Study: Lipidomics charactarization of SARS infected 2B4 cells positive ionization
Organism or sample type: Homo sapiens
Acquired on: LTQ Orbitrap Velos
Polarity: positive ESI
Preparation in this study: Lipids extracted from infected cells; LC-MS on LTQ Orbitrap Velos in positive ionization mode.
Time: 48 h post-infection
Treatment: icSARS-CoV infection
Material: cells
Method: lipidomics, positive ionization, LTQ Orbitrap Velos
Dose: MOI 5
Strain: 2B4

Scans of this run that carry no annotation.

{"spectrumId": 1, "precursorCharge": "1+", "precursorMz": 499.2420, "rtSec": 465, "masses": [191.1236, 233.1453, 385.0439, 401.2090, 413.2316, 431.1473, 437.2884, 439.2316, 442.3408, 443.3613, 453.1572, 455.1592, 457.9765, 458.9523, 463.1118, 464.1046, 469.2925, 471.2640, 480.4049, 481.1949, 482.1437, 490.0378, 490.8253], "heights": [205, 45, 150, 73, 86, 919, 41, 106, 45, 158, 110, 137, 111, 55, 191, 114, 150, 51, 103, 1000, 449, 131, 157]}

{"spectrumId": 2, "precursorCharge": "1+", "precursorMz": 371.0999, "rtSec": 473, "masses": [91.0570, 111.0427, 130.0850, 133.0846, 151.0713, 163.0724, 165.0874, 166.0923, 195.0979, 196.1032, 209.1132, 221.1501, 233.1493, 255.1554, 256.1580, 268.2604, 268.9758, 285.0081, 295.1870, 301.1164, 335.2222, 343.0782, 353.1732, 355.0679], "heights": [133, 51, 42, 59, 89, 59, 344, 113, 101, 70, 50, 84, 158, 86, 106, 62, 59, 1000, 48, 241, 42, 43, 89, 397]}

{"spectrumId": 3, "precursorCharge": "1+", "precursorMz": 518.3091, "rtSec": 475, "masses": [267.2066, 341.3365, 377.2919, 382.1843, 384.1246, 385.2288, 424.1702, 427.1185, 430.2468, 431.2093, 442.2679, 445.2266, 455.0810, 458.1661, 459.2089, 461.3419, 462.2216, 472.2820, 474.2283, 475.3824, 476.9023, 477.8586, 482.1429, 483.1826, 487.2809, 488.3382, 495.9584, 496.6689, 499.4165, 500.2057, 501.1560, 501.8601, 507.1639, 509.1525, 509.9420, 518.3025], "heights": [62, 61, 105, 61, 82, 66, 98, 54, 73, 469, 411, 134, 156, 101, 121, 63, 121, 104, 209, 70, 182, 397, 63, 412, 62, 146, 247, 67, 119, 1000, 949, 139, 143, 179, 235, 325]}

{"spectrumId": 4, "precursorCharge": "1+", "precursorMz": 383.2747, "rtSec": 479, "masses": [165.0316, 209.0263, 247.0980, 269.1147, 313.1234, 337.1779, 365.1449], "heights": [295, 260, 117, 1000, 525, 61, 52]}

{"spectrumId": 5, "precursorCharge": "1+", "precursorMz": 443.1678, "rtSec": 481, "masses": [119.0263, 132.9879, 158.9225, 163.0920, 279.0809, 291.0967, 293.0566, 309.0776, 383.2154, 397.2759, 399.3497, 401.8224, 407.3577, 413.1735, 424.3787, 425.1758, 426.1828, 434.1990, 435.0172], "heights": [673, 192, 274, 88, 159, 194, 182, 709, 124, 76, 59, 150, 51, 376, 90, 1000, 146, 112, 85]}

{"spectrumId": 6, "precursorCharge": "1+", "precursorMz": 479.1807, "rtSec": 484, "masses": [118.9891, 251.0970, 279.0606, 343.1424, 345.0663, 361.0576, 365.0828, 397.1393, 418.9720, 423.1709, 433.2219, 435.0060, 437.0452, 437.9575, 438.8120, 444.1916, 449.2745, 451.3067, 460.3926, 461.0877, 462.0772, 462.9246, 470.4870], "heights": [539, 386, 260, 115, 60, 274, 60, 341, 127, 42, 40, 44, 41, 46, 42, 63, 106, 43, 45, 1000, 402, 54, 142]}

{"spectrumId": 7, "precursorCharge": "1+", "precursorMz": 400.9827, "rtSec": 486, "masses": [236.9282, 265.1273, 281.1381, 287.1434, 301.1616, 318.9898, 331.1475, 337.1274, 355.2881, 365.2381, 369.0535, 371.1869, 382.2630, 383.1942, 384.1234, 385.9551, 391.7666], "heights": [87, 92, 118, 48, 52, 1000, 157, 72, 74, 90, 88, 73, 125, 556, 106, 126, 43]}

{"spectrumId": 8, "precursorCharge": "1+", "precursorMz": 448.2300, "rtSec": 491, "masses": [119.1051, 413.1979, 430.2809, 431.2085, 432.1104], "heights": [44, 112, 117, 1000, 86]}

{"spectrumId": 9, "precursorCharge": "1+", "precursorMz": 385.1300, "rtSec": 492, "masses": [165.0876, 166.0800, 166.0919, 202.9613, 209.1136, 210.1177, 220.9717, 247.1654, 248.1692, 263.0443, 269.1710, 270.1742, 271.1774, 314.2001, 338.2358], "heights": [1000, 93, 440, 197, 119, 99, 427, 44, 79, 66, 238, 349, 43, 44, 55]}

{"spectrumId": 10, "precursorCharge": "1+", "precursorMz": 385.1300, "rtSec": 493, "masses": [220.9363, 269.1222, 270.1420, 303.0128, 314.1570, 367.1835], "heights": [104, 51, 100, 1000, 57, 64]}

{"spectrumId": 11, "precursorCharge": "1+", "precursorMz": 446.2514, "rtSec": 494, "masses": [106.0470, 119.0241, 132.9954, 150.9894, 251.0956, 277.1530, 279.0633, 295.0683, 309.0770, 327.0598, 413.1490, 429.1477, 430.1480, 431.0376], "heights": [45, 1000, 68, 255, 60, 47, 231, 91, 73, 174, 148, 219, 101, 326]}

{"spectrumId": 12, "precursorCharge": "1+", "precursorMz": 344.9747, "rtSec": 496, "masses": [241.1882, 285.0796, 288.2534, 289.0171, 299.1879, 301.1774, 309.1667, 310.1733, 313.2048, 315.0738, 317.1565, 326.2096, 327.1555, 328.1577, 329.0146], "heights": [58, 118, 48, 55, 59, 74, 92, 67, 67, 41, 46, 162, 1000, 188, 100]}

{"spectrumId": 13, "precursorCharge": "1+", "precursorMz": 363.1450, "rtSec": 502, "masses": [121.0279, 151.0717, 191.1058, 221.1490, 225.0900, 233.1492, 249.1459, 251.0454, 263.1598, 269.0801, 281.1714, 293.0837, 293.1714, 307.1077, 317.2068, 326.9623, 344.9741, 345.1043, 345.1476], "heights": [77, 78, 83, 52, 49, 118, 46, 1000, 45, 129, 54, 48, 106, 761, 69, 88, 612, 67, 46]}

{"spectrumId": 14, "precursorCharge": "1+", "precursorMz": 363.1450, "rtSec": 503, "masses": [247.0891, 251.0538, 265.1725, 281.1038, 293.1052, 301.3670, 303.1658, 307.0616, 307.8250, 317.1411, 319.2639, 327.0247, 329.0234, 333.2128, 335.1762, 345.1041, 346.1598], "heights": [220, 43, 42, 45, 131, 40, 66, 917, 45, 93, 84, 394, 67, 60, 95, 1000, 129]}

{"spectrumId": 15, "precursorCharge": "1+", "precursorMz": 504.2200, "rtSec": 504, "masses": [385.1595, 431.1995, 469.2328, 486.1356, 487.1845, 494.9897, 495.9969], "heights": [64, 131, 176, 252, 1000, 53, 75]}

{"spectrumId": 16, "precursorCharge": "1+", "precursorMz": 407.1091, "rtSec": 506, "masses": [242.8437, 259.2321, 260.2472, 273.0936, 309.1903, 325.0137, 325.9440, 337.1732, 347.1991, 351.1834, 361.1969, 363.1415, 371.2244, 375.2213, 377.1799, 379.1597, 389.1880, 390.1503], "heights": [58, 55, 42, 42, 48, 1000, 49, 95, 84, 114, 105, 44, 109, 118, 54, 53, 723, 122]}

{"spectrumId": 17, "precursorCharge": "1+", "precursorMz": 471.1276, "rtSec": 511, "masses": [119.0016, 221.2141, 251.0500, 337.1884, 357.1337, 371.1267, 377.1730, 381.2965, 382.3249, 395.1255, 401.2491, 411.1845, 412.9630, 415.1866, 425.1820, 427.2311, 435.3359, 439.1945, 441.1979, 443.0293, 452.2047, 453.1854, 454.1747, 461.9665, 462.8321, 471.1248], "heights": [76, 55, 40, 34, 42, 121, 31, 69, 61, 28, 169, 71, 40, 63, 54, 59, 59, 29, 327, 51, 45, 644, 198, 119, 41, 1000]}

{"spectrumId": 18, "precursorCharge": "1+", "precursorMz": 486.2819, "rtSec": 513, "masses": [300.2461, 352.2298, 357.1296, 372.2549, 397.3136, 399.2705, 404.2224, 411.1497, 411.9870, 413.2279, 416.2438, 426.2967, 430.2880, 440.2836, 441.3811, 442.2700, 444.0963, 445.0776, 446.0750, 450.2874, 451.2254, 456.1786, 457.0316, 458.1594, 462.9965, 468.2341, 469.2175, 470.1819, 477.4888], "heights": [63, 63, 46, 137, 59, 285, 57, 70, 47, 176, 68, 87, 113, 136, 89, 122, 43, 56, 62, 77, 219, 67, 75, 49, 46, 982, 1000, 132, 315]}

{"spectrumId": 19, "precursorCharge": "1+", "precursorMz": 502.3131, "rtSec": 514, "masses": [309.1299, 361.2699, 415.1161, 418.2949, 426.2511, 428.4238, 429.2074, 431.2780, 441.3110, 442.2052, 446.1714, 456.2805, 458.2295, 459.1393, 460.1777, 466.0463, 467.1478, 472.2549, 473.7644, 475.2979, 480.3019, 483.5667, 484.2426, 485.2477, 486.2610, 493.0879, 493.9012], "heights": [80, 370, 88, 52, 88, 47, 151, 60, 41, 97, 41, 74, 77, 118, 41, 75, 117, 312, 66, 41, 57, 68, 896, 1000, 40, 286, 228]}

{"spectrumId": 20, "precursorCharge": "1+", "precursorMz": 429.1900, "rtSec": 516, "masses": [119.0268, 340.9716, 411.1767], "heights": [1000, 101, 116]}

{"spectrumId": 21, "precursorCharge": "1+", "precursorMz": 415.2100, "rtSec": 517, "masses": [119.0456, 126.9947, 133.0099, 277.0750, 279.0818, 295.0693, 397.2063], "heights": [1000, 65, 53, 77, 42, 267, 156]}

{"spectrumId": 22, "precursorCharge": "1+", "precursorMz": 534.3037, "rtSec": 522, "masses": [455.3531, 473.3724, 488.3588, 489.4267, 490.3177, 499.3165, 512.0637, 516.3165, 517.2236, 518.1458, 525.4221, 526.9234], "heights": [43, 43, 57, 70, 51, 309, 45, 586, 1000, 55, 262, 51]}

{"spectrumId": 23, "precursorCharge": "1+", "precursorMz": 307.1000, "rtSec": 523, "masses": [121.0278, 213.0537, 251.0458], "heights": [1000, 451, 86]}

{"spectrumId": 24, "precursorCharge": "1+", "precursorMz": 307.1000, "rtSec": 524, "masses": [121.0173, 169.1264, 205.1413, 213.0546, 223.1079, 225.1766, 233.1874, 235.1609, 237.1268, 247.1532, 250.9900, 261.0916, 263.1469, 265.0071, 271.0571, 277.1144, 279.0865, 289.1045, 290.0992, 298.1855], "heights": [133, 50, 43, 100, 48, 50, 181, 60, 326, 78, 654, 190, 208, 86, 52, 77, 190, 1000, 121, 108]}

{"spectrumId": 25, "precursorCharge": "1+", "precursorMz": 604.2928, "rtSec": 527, "masses": [469.2424, 485.1981, 487.2576, 513.2097, 525.2607, 531.1744, 543.2695, 569.2798, 586.3873, 587.2802], "heights": [81, 88, 51, 575, 65, 185, 80, 1000, 76, 483]}

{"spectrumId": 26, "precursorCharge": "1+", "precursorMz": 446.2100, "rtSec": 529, "masses": [279.0873, 335.1139, 411.0891, 427.2654, 428.1671, 429.1526, 430.0839, 437.0371], "heights": [45, 99, 210, 41, 284, 1000, 503, 92]}

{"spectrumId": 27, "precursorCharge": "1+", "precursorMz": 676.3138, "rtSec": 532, "masses": [395.3469, 447.1889, 467.3096, 477.3114, 491.4206, 541.3062, 557.2611, 559.3431, 578.3462, 585.2419, 603.2882, 613.2320, 615.3124, 630.3174, 631.3924, 632.4192, 640.6796, 641.3302, 649.8774, 658.2515, 659.3412, 667.3062, 668.1901], "heights": [54, 53, 59, 74, 148, 103, 135, 66, 103, 86, 378, 64, 103, 52, 55, 49, 55, 471, 73, 836, 1000, 55, 59]}

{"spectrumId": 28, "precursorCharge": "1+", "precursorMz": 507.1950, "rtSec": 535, "masses": [427.1487, 472.1555, 489.2549, 490.1627], "heights": [293, 97, 107, 1000]}

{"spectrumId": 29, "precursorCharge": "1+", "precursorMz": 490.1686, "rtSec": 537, "masses": [119.0123, 132.9638, 135.0728, 149.0786, 163.0603, 185.0691, 205.0851, 216.0632, 246.1124, 265.1405, 279.2135, 281.2138, 295.0754, 299.0342, 323.9797, 325.1153, 340.0772, 353.1857, 396.1334, 413.1562, 414.1504, 416.1871, 427.1758, 431.3280, 434.2378, 444.2153, 447.1959, 454.0735, 455.1690, 460.1033, 471.4039, 472.1910, 473.1864, 481.2066, 481.9197], "heights": [1000, 257, 74, 106, 54, 56, 88, 66, 127, 135, 89, 46, 125, 97, 47, 49, 140, 66, 417, 211, 46, 78, 205, 106, 48, 233, 82, 53, 151, 58, 61, 992, 286, 89, 57]}

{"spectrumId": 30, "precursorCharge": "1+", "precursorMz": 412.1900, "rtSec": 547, "masses": [133.0185, 134.0060, 209.0386, 227.0395, 244.0361, 394.2878, 395.1359], "heights": [67, 47, 180, 736, 44, 135, 1000]}

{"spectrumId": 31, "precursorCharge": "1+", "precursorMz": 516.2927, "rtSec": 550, "masses": [279.2843, 375.1628, 382.3047, 405.1437, 410.3425, 429.2879, 445.4027, 453.2144, 455.3790, 456.2748, 459.3062, 460.2848, 463.2000, 469.2754, 470.2769, 472.2520, 473.2708, 474.5009, 481.0506, 484.2479, 486.1063, 487.4506, 488.3162, 497.3624, 498.2096, 499.1983, 500.1705, 507.0934, 507.9897], "heights": [43, 82, 54, 42, 55, 110, 43, 55, 55, 69, 131, 437, 94, 48, 115, 40, 137, 58, 385, 41, 101, 61, 50, 99, 701, 1000, 80, 170, 125]}

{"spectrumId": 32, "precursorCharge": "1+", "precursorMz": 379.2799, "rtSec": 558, "masses": [233.1046, 265.1468, 303.1848, 309.1621, 333.1941, 343.2523, 349.2382, 361.1623, 362.1367], "heights": [42, 1000, 132, 564, 148, 41, 84, 251, 102]}

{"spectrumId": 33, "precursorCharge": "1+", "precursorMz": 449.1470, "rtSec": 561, "masses": [393.1170, 431.2482, 432.2396], "heights": [1000, 123, 197]}

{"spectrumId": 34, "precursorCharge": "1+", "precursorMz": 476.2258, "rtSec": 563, "masses": [119.0304, 134.9895, 238.0699, 265.0577, 267.1517, 324.0997, 339.1070, 382.1388, 399.1381, 420.2173, 430.2014, 441.1621, 458.3370, 459.1877], "heights": [193, 106, 50, 63, 54, 40, 67, 205, 78, 171, 52, 84, 189, 1000]}

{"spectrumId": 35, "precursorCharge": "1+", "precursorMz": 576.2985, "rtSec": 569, "masses": [237.1718, 265.2320, 319.3065, 435.2829, 482.1464, 485.1772, 502.3042, 503.3104, 513.2004, 515.2988, 520.2665, 530.3177, 532.3451, 533.2392, 540.3130, 541.2552, 544.3469, 546.2591, 548.1818, 558.2642, 559.2484, 567.8726], "heights": [104, 110, 47, 64, 64, 80, 46, 120, 48, 51, 54, 63, 59, 63, 71, 881, 46, 114, 43, 717, 1000, 62]}

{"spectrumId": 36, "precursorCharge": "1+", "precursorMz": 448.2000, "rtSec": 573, "masses": [298.2026, 377.2884, 392.2374, 393.1212, 402.1103, 413.1289, 429.2835, 430.2148, 431.1830, 432.0819, 438.9855], "heights": [74, 46, 42, 86, 49, 94, 61, 469, 1000, 115, 52]}

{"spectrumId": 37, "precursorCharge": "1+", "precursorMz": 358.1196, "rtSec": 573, "masses": [111.0435, 120.0564, 129.0540, 148.0512, 149.0589, 194.0438, 269.1260, 294.1082, 312.1185], "heights": [42, 385, 63, 1000, 63, 182, 105, 75, 73]}

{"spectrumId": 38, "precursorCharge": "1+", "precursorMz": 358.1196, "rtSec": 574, "masses": [128.9963, 133.0065, 148.9968, 193.9447, 246.9858, 269.1080, 277.0824, 294.0960, 295.0583, 312.0920, 340.0777, 341.0854], "heights": [41, 45, 91, 42, 52, 43, 130, 112, 573, 515, 1000, 121]}

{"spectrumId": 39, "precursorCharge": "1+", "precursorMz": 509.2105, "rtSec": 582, "masses": [300.1432, 381.1412, 382.1989, 395.2712, 409.2354, 411.3076, 422.3184, 424.1768, 435.2446, 449.2440, 453.2054, 463.2131, 465.2037, 473.1743, 474.2200, 479.2892, 481.2808, 490.4626, 491.2860, 492.2081, 500.0056, 500.9548], "heights": [57, 404, 43, 44, 40, 47, 51, 137, 52, 57, 357, 96, 75, 71, 211, 56, 135, 109, 935, 1000, 58, 75]}

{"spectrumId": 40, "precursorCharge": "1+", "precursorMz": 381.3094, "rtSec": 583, "masses": [311.1810, 328.2574, 329.2254, 335.1786, 345.2144, 346.2592, 347.2408, 353.2242, 363.2416, 364.2492], "heights": [68, 182, 112, 73, 55, 738, 98, 41, 972, 1000]}
